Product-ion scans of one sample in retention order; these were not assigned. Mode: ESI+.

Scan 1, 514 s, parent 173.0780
130.960 = 12; 131.927 = 26; 133.975 = 8; 134.124 = 11;
137.964 = 5; 140.939 = 7; 150.961 = 12; 151.940 = 28;
155.968 = 12; 159.940 = 12; 173.078 = 100

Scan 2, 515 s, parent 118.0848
102.948 = 7; 107.017 = 11; 118.085 = 100

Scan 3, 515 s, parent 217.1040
98.978 = 9; 116.982 = 8; 133.930 = 20; 135.925 = 14;
138.099 = 5; 139.996 = 7; 152.937 = 7; 158.014 = 6;
159.009 = 6; 159.937 = 4; 164.119 = 6; 173.104 = 7;
174.885 = 6; 174.953 = 13; 175.027 = 5; 175.961 = 14;
190.095 = 5; 192.907 = 7; 192.969 = 8; 194.120 = 5;
205.103 = 10; 217.103 = 100

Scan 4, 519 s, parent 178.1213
112.910 = 10; 117.068 = 6; 119.045 = 16; 120.026 = 9;
129.968 = 5; 135.926 = 6; 137.918 = 3; 155.971 = 3;
159.004 = 9; 171.952 = 6; 178.120 = 100

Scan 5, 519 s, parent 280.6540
81.065 = 34; 84.958 = 50; 104.105 = 77; 112.993 = 100;
135.003 = 33; 136.935 = 73; 137.060 = 52; 139.027 = 53;
145.063 = 42; 156.891 = 64; 158.035 = 58; 174.889 = 34;
178.121 = 38; 184.066 = 36; 198.999 = 38; 201.869 = 42;
213.892 = 72; 216.022 = 38; 219.205 = 42; 224.949 = 69;
229.083 = 38; 233.935 = 47; 240.097 = 50; 247.257 = 47;
257.894 = 44; 264.947 = 53; 267.905 = 36; 275.930 = 38

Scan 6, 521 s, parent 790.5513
133.106 = 5; 151.142 = 7; 167.105 = 4; 184.071 = 78;
192.956 = 4; 265.252 = 8; 341.303 = 5; 352.280 = 7;
406.189 = 4; 471.278 = 4; 530.963 = 4; 585.079 = 4;
603.533 = 25; 604.486 = 4; 604.549 = 7; 605.547 = 100;
606.556 = 55; 607.558 = 11; 649.522 = 26; 651.521 = 5;
731.868 = 4; 786.595 = 9; 787.411 = 4; 787.506 = 6;
787.608 = 17; 788.531 = 16; 788.617 = 9; 790.546 = 33

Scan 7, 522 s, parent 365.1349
82.944 = 11; 124.084 = 5; 137.098 = 8; 159.060 = 7;
196.849 = 9; 233.945 = 6; 250.944 = 7; 265.273 = 11;
274.823 = 5; 280.008 = 5; 280.313 = 4; 295.888 = 5;
299.976 = 6; 300.803 = 6; 314.207 = 11; 319.845 = 4;
322.400 = 7; 322.892 = 7; 323.161 = 6; 324.835 = 5;
340.935 = 4; 343.843 = 8; 365.134 = 100

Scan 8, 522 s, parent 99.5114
74.938 = 31; 77.999 = 18; 78.995 = 22; 83.993 = 22;
87.003 = 18; 88.003 = 100; 96.010 = 23; 97.011 = 17;
97.034 = 21

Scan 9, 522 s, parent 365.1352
89.050 = 9; 114.956 = 4; 182.925 = 9; 196.957 = 6;
200.088 = 6; 202.117 = 5; 206.839 = 6; 215.184 = 7;
244.975 = 9; 260.846 = 7; 260.875 = 11; 265.252 = 5;
267.265 = 5; 277.893 = 6; 278.898 = 6; 279.825 = 6;
305.061 = 5; 305.926 = 6; 307.842 = 7; 312.287 = 8;
313.199 = 4; 318.833 = 4; 323.851 = 4; 330.032 = 6;
354.807 = 5; 358.771 = 4; 363.183 = 9; 365.133 = 100

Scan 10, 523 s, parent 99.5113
77.998 = 38; 87.001 = 30; 88.004 = 100; 96.007 = 24;
97.010 = 85; 97.038 = 35; 98.003 = 36

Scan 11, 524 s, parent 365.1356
156.888 = 6; 173.206 = 5; 177.007 = 8; 180.976 = 10;
185.127 = 7; 201.087 = 8; 211.204 = 8; 214.861 = 11;
223.120 = 5; 241.113 = 7; 276.978 = 7; 277.145 = 8;
284.908 = 9; 300.813 = 5; 301.135 = 9; 302.896 = 10;
314.143 = 9; 317.848 = 6; 324.838 = 6; 330.017 = 8;
342.405 = 6; 345.392 = 10; 347.236 = 9; 350.702 = 7;
357.967 = 7; 363.210 = 11; 363.303 = 8; 365.135 = 100

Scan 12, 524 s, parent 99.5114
78.997 = 32; 87.004 = 100; 88.003 = 27; 88.022 = 28;
88.998 = 45; 93.000 = 32; 97.009 = 82; 98.001 = 68

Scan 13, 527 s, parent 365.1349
93.070 = 8; 97.065 = 6; 150.915 = 9; 154.935 = 6;
162.971 = 6; 225.044 = 5; 234.229 = 7; 234.831 = 5;
235.094 = 6; 245.074 = 4; 250.936 = 3; 256.918 = 6;
260.850 = 4; 267.930 = 9; 277.947 = 5; 290.035 = 6;
301.935 = 6; 305.967 = 5; 323.132 = 5; 323.386 = 3;
347.242 = 9; 356.235 = 7; 362.938 = 4; 365.132 = 100

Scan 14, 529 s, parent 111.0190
77.998 = 20; 78.983 = 5; 78.997 = 14; 79.019 = 6;
82.015 = 3; 82.995 = 20; 87.003 = 83; 88.004 = 68;
88.021 = 9; 89.000 = 11; 91.006 = 5; 92.999 = 9;
94.029 = 4; 96.008 = 16; 97.009 = 100; 98.008 = 23;
99.012 = 34; 100.012 = 31; 106.014 = 29; 107.009 = 5;
109.019 = 8

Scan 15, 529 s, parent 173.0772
90.903 = 5; 90.974 = 6; 102.947 = 6; 125.960 = 11;
130.062 = 14; 131.032 = 5; 131.932 = 6; 137.962 = 7;
149.937 = 6; 150.933 = 6; 154.968 = 13; 155.976 = 7;
173.076 = 100

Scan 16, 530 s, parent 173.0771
130.063 = 9; 131.926 = 18; 132.955 = 8; 134.129 = 4;
142.953 = 8; 149.939 = 11; 153.960 = 17; 154.966 = 5;
162.026 = 8; 166.973 = 5; 173.077 = 100

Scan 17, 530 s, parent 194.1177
99.986 = 11; 112.992 = 5; 118.991 = 11; 135.043 = 28;
136.049 = 6; 151.081 = 6; 166.097 = 7; 171.033 = 11;
175.100 = 6; 179.987 = 8; 181.994 = 6; 183.968 = 6;
194.115 = 100

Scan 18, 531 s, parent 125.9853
84.957 = 89; 102.960 = 55; 102.990 = 100; 103.912 = 32;
113.067 = 55; 114.020 = 26; 115.965 = 100; 116.976 = 58;
117.959 = 87; 118.962 = 28; 119.943 = 42

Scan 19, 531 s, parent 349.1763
127.002 = 4; 136.926 = 3; 170.910 = 11; 173.086 = 9;
184.072 = 4; 191.022 = 5; 202.879 = 6; 210.881 = 6;
212.897 = 5; 220.869 = 6; 222.048 = 9; 251.078 = 7;
258.904 = 5; 266.982 = 5; 271.043 = 8; 273.007 = 6;
290.141 = 8; 293.958 = 8; 310.189 = 4; 314.969 = 3;
315.961 = 6; 331.211 = 8; 347.225 = 4; 349.177 = 100

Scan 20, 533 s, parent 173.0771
90.903 = 8; 116.925 = 18; 131.064 = 11; 131.930 = 68;
133.929 = 7; 137.024 = 9; 137.964 = 28; 148.939 = 12;
149.928 = 15; 156.987 = 12; 167.952 = 6; 173.075 = 100

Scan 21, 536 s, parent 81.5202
75.712 = 13; 79.017 = 100

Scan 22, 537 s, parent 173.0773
127.115 = 10; 131.929 = 27; 133.931 = 12; 149.938 = 20;
149.957 = 10; 150.015 = 11; 150.968 = 8; 154.963 = 6;
163.969 = 8; 165.006 = 7; 173.077 = 100

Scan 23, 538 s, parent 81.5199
76.512 = 47; 79.017 = 100

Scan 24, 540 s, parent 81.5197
75.960 = 7; 76.515 = 45; 79.017 = 100

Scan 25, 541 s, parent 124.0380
80.048 = 1; 81.019 = 1; 82.062 = 1; 113.076 = 1;
113.943 = 1; 113.962 = 4; 115.964 = 1; 116.970 = 2;
124.038 = 100

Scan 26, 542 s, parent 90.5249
74.937 = 9; 77.998 = 14; 78.998 = 31; 79.016 = 8;
87.004 = 100; 88.004 = 78; 89.007 = 16

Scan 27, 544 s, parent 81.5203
76.512 = 16; 78.989 = 9; 79.017 = 100

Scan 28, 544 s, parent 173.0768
90.891 = 65; 111.983 = 53; 113.942 = 49; 118.965 = 84;
128.987 = 56; 130.005 = 70; 130.969 = 53; 131.931 = 49;
133.073 = 74; 133.928 = 100; 137.968 = 70; 142.087 = 49;
149.942 = 51; 155.973 = 58

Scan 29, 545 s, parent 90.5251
77.998 = 44; 78.996 = 17; 79.019 = 15; 83.995 = 15;
87.004 = 100; 88.004 = 69

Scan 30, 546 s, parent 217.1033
116.995 = 6; 133.929 = 31; 133.965 = 6; 135.925 = 9;
139.009 = 8; 140.001 = 10; 141.000 = 7; 142.957 = 9;
151.939 = 12; 153.936 = 9; 174.959 = 19; 176.950 = 11;
176.980 = 9; 192.989 = 8; 210.882 = 6; 210.981 = 7;
217.105 = 100

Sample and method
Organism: Mus musculus
Acquired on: Bruker impact HD (Q-TOF)
Study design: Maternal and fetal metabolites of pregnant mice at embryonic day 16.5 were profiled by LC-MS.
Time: embryonic day 16.5
Project: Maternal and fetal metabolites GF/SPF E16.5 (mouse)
